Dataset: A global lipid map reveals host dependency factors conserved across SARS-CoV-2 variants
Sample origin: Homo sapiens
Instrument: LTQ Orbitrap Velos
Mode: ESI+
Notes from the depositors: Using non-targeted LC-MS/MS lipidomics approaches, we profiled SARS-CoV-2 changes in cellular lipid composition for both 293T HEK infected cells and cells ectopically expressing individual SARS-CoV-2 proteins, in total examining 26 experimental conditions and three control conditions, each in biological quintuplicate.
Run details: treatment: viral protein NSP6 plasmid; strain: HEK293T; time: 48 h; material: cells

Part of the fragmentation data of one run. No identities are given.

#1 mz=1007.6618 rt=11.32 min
<masses>522.696 592.625 594.908 700.458 706.529 717.037 728.687 741.468 781.316 785.608 837.818 853.759 864.672 887.578 913.527 920.746 922.685 924.293 925.718 931.934 947.622 949.492 963.668 987.652 990.053</masses>
<heights>137 274 274 300 123 69 123 98 139 87 128 65 209 209 240 54 136 125 999 195 467 876 47 220 87</heights>

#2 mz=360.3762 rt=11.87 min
<masses>78.931 121.155 300.269 303.171 341.413 342.343 343.394</masses>
<heights>101 281 137 175 999 496 84</heights>

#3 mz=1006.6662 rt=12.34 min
<masses>543.346 599.325 653.249 675.436 691.234 708.311 709.370 711.407 731.572 747.444 758.962 764.145 765.250 803.389 819.402 820.728 821.489 924.341 988.896</masses>
<heights>71 289 78 50 100 146 615 47 184 129 73 277 999 199 143 430 620 46 85</heights>

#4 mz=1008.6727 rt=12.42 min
<masses>290.302 581.177 600.459 601.461 654.360 655.265 657.736 676.516 692.304 701.543 709.184 710.172 711.467 713.410 731.711 732.655 733.579 749.496 765.295 766.489 767.482 804.409 805.545 821.928 823.272 823.899 850.963 896.655 897.588 902.039 919.666 926.400 948.665 972.507 991.759 1008.667</masses>
<heights>75 64 111 133 81 53 69 56 55 46 435 487 720 62 94 49 195 325 308 999 506 66 196 584 884 48 54 52 90 49 212 46 58 144 75 118</heights>

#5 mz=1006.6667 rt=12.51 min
<masses>527.397 599.313 651.747 653.353 675.389 691.294 709.214 731.460 747.403 763.139 764.590 765.365 787.661 803.487 820.014 820.768 821.444 877.661 924.436 933.077 989.735</masses>
<heights>59 157 87 306 81 167 933 244 106 54 499 999 120 169 179 129 604 56 49 70 67</heights>

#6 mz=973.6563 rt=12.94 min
<masses>463.194 464.299 519.291 554.353 555.185 599.344 617.344 621.034 637.398 639.744 713.391 809.560 881.732 891.390 911.360 913.584 915.587 955.101 955.828 956.749</masses>
<heights>90 47 65 41 734 49 999 95 190 68 63 87 83 208 79 236 201 53 228 89</heights>

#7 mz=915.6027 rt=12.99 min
<masses>401.355 447.491 512.198 515.197 530.419 608.172 655.722 700.612 743.380 745.698 765.596 773.214 783.696 833.371 834.266 857.679 868.710 884.939 890.274 893.463 897.771</masses>
<heights>174 64 586 320 186 193 563 637 163 88 178 766 375 119 999 877 382 711 317 138 560</heights>

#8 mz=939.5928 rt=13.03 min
<masses>631.535 637.562 638.500 639.499 659.557 660.503 661.528 662.496</masses>
<heights>143 85 202 145 135 281 999 70</heights>

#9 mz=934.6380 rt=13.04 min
<masses>518.663 527.253 581.172 639.384 648.173 657.513 664.125 675.390 692.120 693.245 731.522 749.234 787.424 800.540 805.343 843.908 849.493 852.387 860.135 866.215 874.531 876.380 899.737 904.550 916.965</masses>
<heights>44 130 70 50 40 73 53 51 46 396 394 999 118 46 122 89 82 321 65 86 247 116 70 75 101</heights>

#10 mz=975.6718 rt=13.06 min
<masses>259.272 268.998 286.947 427.436 482.404 517.437 581.794 641.686 647.554 675.365 683.457 691.136 693.283 694.614 698.817 713.352 715.381 719.865 735.568 744.326 751.520 769.861 772.463 779.434 789.575 839.729 858.734 882.676 893.646 899.808 901.603 907.511 915.567 918.548 956.684 957.788</masses>
<heights>220 133 233 661 122 531 283 410 158 236 246 200 282 212 154 328 461 136 478 69 203 181 373 167 59 217 108 109 555 179 111 445 999 716 219 576</heights>

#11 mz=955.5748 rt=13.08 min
<masses>287.010 294.282 391.123 459.312 508.977 517.245 537.557 617.165 627.630 663.436 665.447 677.324 695.373 810.628 839.709 841.798 843.297 895.533 898.564 899.638 913.423 925.489 926.531 927.929 937.700 938.739</masses>
<heights>80 101 62 42 43 100 66 75 105 61 72 999 127 74 188 106 112 187 127 184 214 146 41 41 92 76</heights>

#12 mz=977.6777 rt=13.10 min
<masses>307.341 339.011 509.211 528.594 562.362 601.298 607.277 611.096 613.377 621.353 647.359 667.482 675.539 676.466 678.963 685.429 693.288 694.568 713.820 717.675 735.702 749.601 759.534 827.534 861.617 876.558 892.590 895.559 903.689 917.723 920.549 933.565 939.577 941.761 947.015 959.355</masses>
<heights>300 186 425 364 464 578 307 122 399 213 321 312 330 479 321 470 199 401 331 447 301 231 999 120 712 475 98 352 201 254 152 131 166 448 123 918</heights>

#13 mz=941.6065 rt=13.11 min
<masses>631.498 632.510 633.573 640.502 661.517 662.516 663.513</masses>
<heights>52 102 52 43 430 999 369</heights>

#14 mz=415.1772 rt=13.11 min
<masses>107.013 119.023 147.122 149.032 159.040 171.068 173.141 185.153 189.146 201.068 213.070 219.108 231.131 249.077 267.196 309.121 357.331 397.373 398.397</masses>
<heights>670 96 42 152 582 106 65 53 128 330 214 456 307 888 96 999 46 72 96</heights>

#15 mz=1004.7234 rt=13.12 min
<masses>310.136 316.162 446.344 471.666 561.946 583.548 593.450 617.571 630.445 633.328 636.711 637.355 674.557 692.974 726.714 731.415 749.224 749.948 763.365 778.869 785.577 801.919 847.623 851.795 874.722 888.509 913.713 919.642 922.745 942.923 946.573 953.721 954.636 959.185 986.622 996.471</masses>
<heights>110 418 122 714 353 182 146 410 221 399 141 502 297 751 345 999 177 112 214 132 433 319 297 198 283 58 659 354 119 280 434 433 172 62 220 684</heights>

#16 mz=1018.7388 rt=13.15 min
<masses>266.006 488.930 582.318 583.637 584.427 595.843 630.539 639.614 663.480 675.410 677.610 695.490 701.560 716.175 726.342 731.489 753.430 761.942 797.922 875.437 899.680 925.713 933.687 954.376 955.712 956.762 957.776 958.701 959.520 960.563 975.810</masses>
<heights>42 67 93 332 131 191 72 273 183 110 90 46 42 127 87 99 90 80 77 64 106 105 125 167 999 59 66 176 49 68 42</heights>

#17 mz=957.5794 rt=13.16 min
<masses>518.026 627.292 629.376 635.450 659.159 664.325 665.473 667.503 677.449 678.419 679.454 682.465 696.420 697.794 751.547 765.528 781.776 817.366 829.857 859.469 875.364 896.082 897.825 899.466 901.695 903.511 913.300 927.590 928.625 929.647 939.714 940.925</masses>
<heights>170 123 41 46 132 61 156 168 178 279 574 178 61 262 104 75 51 66 97 72 76 56 51 135 999 54 67 330 58 171 185 83</heights>

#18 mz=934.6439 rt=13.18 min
<masses>527.394 583.504 637.318 675.500 691.003 692.410 693.432 731.499 748.467 749.449 787.570 804.985 805.766 843.682 860.789 899.728</masses>
<heights>168 48 113 80 41 101 382 393 307 999 229 78 82 105 126 276</heights>

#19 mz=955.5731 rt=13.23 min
<masses>661.469 663.395 677.391 695.401 843.542 873.511 898.553 899.567 955.584</masses>
<heights>41 83 141 83 97 37 67 737 999</heights>

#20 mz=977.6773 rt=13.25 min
<masses>287.098 302.889 324.245 454.220 528.412 559.617 562.368 611.266 626.810 637.348 638.419 649.366 656.241 677.370 685.444 694.497 700.524 715.478 717.500 721.515 759.675 892.577 910.978 917.449 920.438 921.355 932.607 947.611 959.852 960.956</masses>
<heights>102 109 51 166 56 71 52 187 108 173 129 49 301 222 351 108 357 96 953 127 80 204 117 999 59 175 355 198 61 163</heights>

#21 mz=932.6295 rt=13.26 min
<masses>259.205 428.302 577.449 594.449 604.414 632.207 635.375 676.384 688.554 729.301 764.671 787.616 790.892 792.429 816.381 842.957 843.582 844.863 847.437 848.229 851.548 856.817 872.639 875.684 897.750 900.463 914.792</masses>
<heights>239 129 59 161 407 115 120 122 74 175 83 229 116 59 88 176 161 207 573 131 180 87 441 60 999 862 224</heights>

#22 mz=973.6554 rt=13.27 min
<masses>270.830 291.195 319.134 323.254 349.132 417.431 442.447 463.364 517.529 554.447 571.290 595.419 635.361 637.554 709.666 714.510 720.440 770.787 783.745 793.678 806.991 809.638 845.042 857.466 871.520 891.771 899.866 905.573 913.779 915.661 916.666 929.670 931.764 940.713 941.808 955.800</masses>
<heights>206 148 308 277 452 245 147 188 286 244 628 222 418 357 360 338 233 215 128 731 357 246 123 438 196 376 167 693 999 560 975 407 119 324 416 706</heights>

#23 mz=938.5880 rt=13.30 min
<masses>259.248 629.587 630.419 632.519 637.499 638.501 659.507 660.472 661.490 662.515 895.795 896.644 923.783</masses>
<heights>60 66 122 71 151 228 903 999 569 648 47 123 49</heights>

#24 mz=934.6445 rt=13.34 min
<masses>414.294 527.300 562.457 567.266 583.209 591.652 599.383 637.348 639.409 658.620 675.334 692.116 693.001 693.624 731.476 747.943 748.909 749.520 756.230 780.673 787.653 805.019 818.651 843.694 852.415 874.622 876.646 877.394 890.869 899.705 902.640 907.079 917.910</masses>
<heights>68 54 116 71 169 65 50 126 336 150 86 82 336 160 261 145 999 579 94 219 153 93 145 69 135 305 251 81 77 428 153 95 122</heights>

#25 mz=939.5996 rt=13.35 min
<masses>584.577 632.539 639.640 640.623 661.505 662.495 664.513 816.296 858.704</masses>
<heights>44 121 40 48 673 999 68 40 60</heights>

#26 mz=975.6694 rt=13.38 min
<masses>348.964 559.294 589.327 637.268 669.369 719.184 731.452 747.804 752.609 887.494 893.388 901.692 915.784 917.088 931.893 939.840 946.384</masses>
<heights>108 539 345 464 47 110 440 260 271 571 999 432 419 401 634 189 378</heights>

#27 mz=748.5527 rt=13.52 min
<masses>184.061 476.323 494.338 504.403 522.330 730.678</masses>
<heights>841 296 567 456 999 257</heights>

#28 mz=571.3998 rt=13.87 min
<masses>137.131 154.831 172.029 185.217 203.057 227.225 268.288 272.314 294.992 333.881 341.358 355.787 365.158 397.467 399.743 411.276 413.294 425.439 445.196 451.506 458.547 483.343 489.102 496.592 497.331 503.334 512.411 513.395 518.940 528.347 541.063 547.369 553.497 554.531 561.869 563.007</masses>
<heights>100 172 70 85 337 87 91 533 123 231 125 84 102 132 171 76 239 138 116 68 102 105 275 148 125 174 138 351 142 74 91 210 484 999 70 252</heights>

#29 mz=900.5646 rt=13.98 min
<masses>318.347 406.710 437.209 478.530 523.812 563.209 588.025 617.586 636.584 741.070 741.854 760.278 773.818 813.397 815.429 818.499 832.532 840.614 841.688 842.616 883.374</masses>
<heights>105 97 223 63 162 158 42 62 55 76 44 140 105 99 231 219 129 827 354 999 678</heights>

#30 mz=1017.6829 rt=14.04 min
<masses>215.077 345.417 354.125 425.367 571.361 613.313 623.193 659.208 660.171 697.527 733.375 738.457 759.080 815.746 856.572 885.697 900.358 901.458 906.689 927.566 932.129 933.410 935.532 936.259 957.717 959.694 961.150 982.335 1000.065</masses>
<heights>174 181 231 43 332 206 311 162 300 113 218 134 58 169 71 210 340 339 129 53 271 999 335 53 335 968 445 104 284</heights>

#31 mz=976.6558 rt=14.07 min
<masses>457.168 513.320 563.229 569.376 619.545 621.984 623.147 678.584 679.313 681.479 734.086 735.120</masses>
<heights>302 147 83 223 45 175 999 277 368 57 73 169</heights>

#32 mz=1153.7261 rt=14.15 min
<masses>282.253 549.258 692.948 772.691 780.550 788.779 791.603 795.121 797.618 798.320 800.424 813.624 825.684 845.917 846.781 847.390 852.269 855.380 865.424 899.802 908.601 925.359 940.932 945.643 1011.446 1012.356 1043.528 1053.185 1069.160 1071.907 1093.806 1095.153 1109.866 1124.413</masses>
<heights>323 712 299 240 276 184 802 295 317 206 311 398 598 195 472 165 144 440 50 259 231 267 141 112 350 258 190 78 537 203 159 508 999 792</heights>

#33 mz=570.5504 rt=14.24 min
<masses>121.000 123.143 135.103 137.158 149.040 207.186 225.211 254.218 272.294 328.394 371.264 552.613 553.503</masses>
<heights>59 47 94 41 61 60 483 213 999 83 59 46 137</heights>

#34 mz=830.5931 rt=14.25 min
<masses>184.147 207.943 283.054 286.328 311.258 452.985 462.231 465.453 473.425 505.406 524.579 540.539 570.627 571.681 573.572 574.332 579.811 601.823 603.669 645.656 661.469 691.359 733.576 741.676 743.368 748.711 749.678 758.021 771.437 772.751 782.631 794.607 795.651 800.521 812.757 813.499</masses>
<heights>66 247 174 125 89 68 75 130 100 293 131 104 839 999 87 136 109 105 72 604 93 68 184 76 202 401 87 79 192 195 78 86 115 151 203 143</heights>

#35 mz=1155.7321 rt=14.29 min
<masses>443.029 448.911 575.339 605.708 608.342 660.296 770.166 806.746 807.613 817.528 839.520 851.103 855.686 867.593 877.517 897.607 899.538 1008.030 1011.568 1014.111 1026.873 1033.246 1037.543 1051.518 1073.117 1073.718 1084.344 1096.513 1110.926 1111.795 1112.944 1113.754 1116.020 1120.713 1136.855 1137.732</masses>
<heights>208 497 399 317 294 247 354 755 402 297 216 337 400 359 438 281 277 281 524 304 432 256 248 478 999 633 241 318 613 657 192 652 439 557 525 656</heights>

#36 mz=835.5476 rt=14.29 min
<masses>120.967 168.028 266.005 570.550 592.529</masses>
<heights>89 204 999 291 66</heights>

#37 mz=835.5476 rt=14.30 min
<masses>265.973 570.619 592.587 690.510 737.633</masses>
<heights>999 497 58 231 100</heights>

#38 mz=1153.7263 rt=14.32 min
<masses>617.466 714.362 739.692 744.835 791.562 800.432 802.583 805.941 811.946 814.371 817.551 825.375 856.733 858.642 872.487 912.592 935.039 940.943 950.869 968.378 982.257 1006.672 1007.709 1016.405 1023.627 1035.356 1048.810 1059.519 1065.880 1071.585 1098.591 1110.487 1118.164 1121.602 1135.606 1137.413</masses>
<heights>189 217 525 147 149 289 304 338 138 155 163 191 253 336 149 514 154 194 272 454 239 208 158 144 166 141 220 204 197 238 129 999 382 159 327 204</heights>

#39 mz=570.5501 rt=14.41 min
<masses>135.128 137.125 149.139 225.185 272.298 328.381 496.677 552.568 553.446</masses>
<heights>111 44 62 367 999 93 91 68 142</heights>

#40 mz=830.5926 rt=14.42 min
<masses>208.017 283.097 447.335 461.318 487.376 501.611 523.598 524.510 548.319 564.454 565.565 570.649 571.519 590.613 623.671 641.078 645.564 681.619 687.759 689.577 698.612 730.426 733.793 743.610 745.652 748.581 749.372 756.538 769.975 771.994 772.763 780.585 798.674 809.732 811.989 813.428</masses>
<heights>440 393 193 252 128 144 250 284 354 123 132 719 999 132 525 266 576 169 148 214 128 146 134 265 135 553 202 126 235 343 666 170 186 139 467 463</heights>
